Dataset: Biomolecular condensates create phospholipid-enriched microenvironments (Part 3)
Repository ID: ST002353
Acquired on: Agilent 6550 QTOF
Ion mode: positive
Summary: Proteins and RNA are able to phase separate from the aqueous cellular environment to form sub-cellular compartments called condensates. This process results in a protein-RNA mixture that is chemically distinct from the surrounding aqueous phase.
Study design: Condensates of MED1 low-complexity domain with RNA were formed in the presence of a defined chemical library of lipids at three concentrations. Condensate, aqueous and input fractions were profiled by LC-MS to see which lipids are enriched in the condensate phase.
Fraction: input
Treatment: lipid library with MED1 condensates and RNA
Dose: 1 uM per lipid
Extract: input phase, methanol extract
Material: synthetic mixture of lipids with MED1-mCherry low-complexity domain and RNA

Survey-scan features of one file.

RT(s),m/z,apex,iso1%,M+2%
634,187.072,2.2e4,-,-
634,208.047,2.1e4,-,-
634,176.140,2.0e4,-,-
634,129.102,1.5e4,-,-
634,473.265,1.5e4,-,-
635,741.235,2.4e4,-,-
636,140.002,2.3e4,-,-
636,452.119,2.2e4,-,-
637,353.027,1.8e4,-,-
664,310.260,1.5e4,-,-
665,201.087,1.5e4,-,-
668,119.089,1.6e4,-,-
669,279.206,1.9e4,-,-
670,570.360,2.7e4,55,-
674,178.105,2.2e4,-,-
675,176.139,2.3e4,-,-
681,336.236,1.1e4,-,-
690,263.236,1.0e4,-,-
691,461.359,1.5e4,-,-
692,129.066,1.1e4,-,-
693,208.046,2.6e4,-,-
694,179.019,1.5e4,-,-
701,143.082,2.7e4,-,-
701,473.265,1.7e4,-,-
704,215.151,2.8e4,-,-
706,448.140,1.3e4,-,-
707,353.156,9.5e3,-,-
708,636.400,3.0e4,66,-
711,278.193,2.3e4,-,-
718,420.332,9.5e3,-,-
721,247.167,2.0e4,-,-
721,353.157,9.3e3,-,-
722,658.413,2.4e4,73,-
722,60.044,1.4e4,-,-
722,247.140,1.1e4,-,-
723,131.082,2.2e4,-,-
723,159.076,2.2e4,-,-
723,371.253,1.6e4,-,-
724,102.055,2.6e4,-,-
725,412.281,2.1e4,-,-
